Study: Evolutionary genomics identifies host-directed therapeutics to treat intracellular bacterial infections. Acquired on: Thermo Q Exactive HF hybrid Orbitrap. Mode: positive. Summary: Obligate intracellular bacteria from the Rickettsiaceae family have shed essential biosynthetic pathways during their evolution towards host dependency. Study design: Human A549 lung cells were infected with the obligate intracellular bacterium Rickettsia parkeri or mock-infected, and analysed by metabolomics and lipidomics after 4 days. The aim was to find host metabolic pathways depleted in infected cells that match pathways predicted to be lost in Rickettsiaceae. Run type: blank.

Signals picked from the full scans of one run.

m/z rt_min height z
214.1085 6.68 2.4e5 -
214.1457 6.68 2.1e5 -
196.2190 6.68 8.1e4 -
717.0608 6.69 1.9e5 -
718.0215 6.69 1.0e5 -
713.0665 6.70 4.0e5 1
711.0695 6.70 3.6e5 -
615.4033 6.70 2.6e5 1
709.0723 6.70 1.8e5 -
338.3414 6.70 1.6e5 -
196.9097 6.70 1.0e5 -
198.9067 6.70 1.0e5 -
719.0569 6.70 7.7e4 -
88.0757 6.70 5.6e5 -
122.0811 6.70 3.9e5 -
152.0566 6.70 1.9e5 -
251.1186 6.70 1.5e5 -
720.0184 6.70 9.0e4 -
196.1202 6.70 7.9e4 -
716.0243 6.71 8.3e4 -
205.0856 6.71 7.6e4 -
170.1002 6.72 3.3e5 -
214.1488 6.72 1.6e5 -
118.1226 6.72 1.4e5 -
196.1555 6.72 1.3e5 -
98.9842 6.72 1.1e5 -
197.1676 6.72 1.1e5 -
186.9299 6.73 1.4e5 -
105.0444 6.73 1.1e5 -
172.1127 6.73 7.5e4 -
80.9479 6.75 2.3e5 -
229.9064 6.75 1.0e5 -
114.0913 6.76 7.6e5 -
213.9825 6.76 1.3e5 -
131.9298 6.76 9.2e4 -
172.9563 6.77 5.4e5 -
145.1083 6.77 5.1e5 -
174.9532 6.77 2.0e5 -
214.0703 6.77 1.6e5 -
142.9480 6.77 1.6e5 -
225.2048 6.77 1.1e5 -
151.1460 6.78 6.2e5 -
100.0869 6.78 7.7e4 -
214.0307 6.79 2.0e5 -
214.1152 6.79 8.1e4 -
218.0933 6.79 2.4e5 -
302.0217 6.79 8.5e4 -
330.1697 6.79 8.2e4 -
154.9901 6.79 7.6e4 -
128.1300 6.80 8.0e5 -
240.0750 6.80 3.3e5 -
300.0243 6.80 3.1e5 -
184.0579 6.80 2.2e5 -
322.0061 6.80 1.0e5 -
235.1195 6.80 9.5e4 -
310.0530 6.81 2.1e5 -
93.0738 6.82 5.2e5 -
135.0965 6.82 4.2e5 -
254.0924 6.82 1.8e5 -
419.2494 6.82 1.8e5 -
150.0851 6.82 1.7e5 -
163.1158 6.82 1.3e5 -
211.1259 6.82 1.2e5 -
101.0790 6.82 1.2e5 -
205.0971 6.82 1.1e5 -
208.1158 6.82 9.8e4 -
191.0893 6.82 1.1e6 -
136.0617 6.82 1.0e6 -
122.0811 6.82 6.1e5 -
177.1312 6.82 5.7e5 -
164.1230 6.82 3.5e5 -
195.1417 6.82 3.5e5 -
217.1070 6.82 1.2e5 -
101.0597 6.82 1.2e5 -
148.1056 6.82 1.1e5 -
337.1424 6.82 9.2e4 -
270.0661 6.82 8.2e4 -
121.0838 6.82 7.8e4 -
331.2224 6.82 7.6e4 -
88.0757 6.83 6.4e5 -
166.0861 6.83 5.6e5 -
256.0490 6.83 2.7e5 -
91.0542 6.83 2.2e5 -
122.0902 6.83 1.8e5 -
175.1335 6.83 1.7e5 -
264.0324 6.83 1.6e5 -
255.1063 6.83 1.5e5 -
93.6018 6.83 8.3e4 -
359.1243 6.83 7.7e4 -
109.0919 6.84 6.9e5 -
248.0842 6.84 4.8e5 -
108.0856 6.84 3.0e5 -
172.1238 6.84 2.6e5 -
137.0868 6.84 2.2e5 -
113.0868 6.84 2.1e5 -
126.1184 6.84 1.6e5 -
305.0587 6.84 1.2e5 -
120.0807 6.84 1.2e5 -
112.0505 6.84 1.1e5 -
138.0931 6.84 1.1e5 -
437.1611 6.84 8.7e4 -
296.0430 6.84 7.9e4 -
110.0981 6.84 3.4e5 -
274.0609 6.84 3.3e5 -
157.1099 6.84 2.4e5 -
218.1002 6.84 2.2e5 -
231.0835 6.84 2.1e5 -
271.0800 6.84 2.0e5 -
212.0922 6.84 1.3e5 -
375.0980 6.84 1.3e5 -
286.0142 6.84 9.8e4 -
401.1847 6.84 9.2e4 -
234.0741 6.85 3.2e5 -
301.9882 6.85 1.1e5 -
213.1171 6.86 5.1e5 1
247.0577 6.86 3.7e5 -
132.0880 6.86 2.4e5 -
102.1152 6.86 1.3e5 -
196.1184 6.86 9.7e4 -
312.0168 6.87 1.5e5 -
226.1282 6.87 1.3e5 -
96.9218 6.87 1.2e5 -
308.0065 6.87 8.1e4 -
250.0481 6.87 4.7e5 -
200.0319 6.87 2.3e5 -
113.1154 6.87 8.4e4 -
204.2202 6.88 3.3e5 -
209.1018 6.88 2.4e5 -
79.9897 6.88 2.0e5 -
194.8548 6.88 8.9e4 -
219.2180 6.88 8.7e4 -
197.1675 6.88 8.7e4 -
234.1255 6.90 9.7e4 -
190.9118 6.90 8.9e4 -
264.8444 6.90 8.8e4 -
122.9245 6.91 6.9e5 -
252.0453 6.91 5.5e5 1
77.0390 6.91 3.4e5 -
305.1478 6.91 2.1e5 -
290.8470 6.91 1.9e5 -
206.8856 6.91 1.9e5 -
268.8544 6.91 1.7e5 -
274.8731 6.91 1.3e5 -
280.8183 6.91 1.1e5 -
105.0447 6.91 1.1e5 -
124.9226 6.91 1.1e5 -
129.1386 6.91 1.1e6 -
112.8957 6.91 1.1e6 -
112.1120 6.91 6.5e5 -
114.8926 6.91 3.3e5 -
214.1051 6.91 2.1e5 -
352.8157 6.91 1.0e5 -
307.1432 6.91 8.2e4 -
282.8157 6.91 7.6e4 -
174.8958 6.92 1.9e5 -
212.8518 6.92 1.6e5 -
84.0808 6.92 1.5e5 -
196.1832 6.93 7.8e4 -
196.8776 6.93 1.1e5 -
139.9146 6.93 1.0e5 -
88.0757 6.95 7.4e5 -
96.9218 6.95 1.4e5 -
102.1277 6.96 7.5e5 -
196.1800 6.96 2.1e5 -
196.1552 6.96 1.1e5 -
60.0575 6.96 8.1e4 -
114.0913 6.98 6.6e5 -
196.1610 6.98 1.9e5 -
88.0757 6.98 1.1e6 -
131.9298 6.99 8.2e4 -
174.9531 7.00 1.5e5 -
197.1674 7.00 9.3e4 -
214.0669 7.00 7.7e4 -
196.1835 7.00 7.4e4 -
172.9563 7.00 5.2e5 -
213.9826 7.00 1.3e5 -
107.0896 7.01 7.6e5 1
114.0913 7.01 7.1e5 -
93.0738 7.01 4.9e5 -
119.0815 7.01 3.1e5 -
144.1018 7.01 2.0e5 -
111.0917 7.01 1.4e5 -
318.8863 7.03 7.6e4 -
251.0694 7.03 2.9e5 -
251.8885 7.04 8.8e4 -
328.9150 7.04 7.6e4 -
214.0336 7.05 1.8e5 -
89.0709 7.05 4.3e5 -
77.0390 7.05 3.3e5 -
175.1076 7.05 1.8e5 -
223.9880 7.06 1.4e5 -
214.1120 7.06 8.5e4 -
351.2640 7.07 1.3e5 -
181.9881 7.07 1.1e5 -
193.9298 7.07 8.2e4 -
136.0617 7.08 1.1e6 -
428.2041 7.08 6.8e5 1
184.9854 7.08 2.5e5 -
112.0505 7.08 9.7e4 -
197.1675 7.08 9.2e4 -
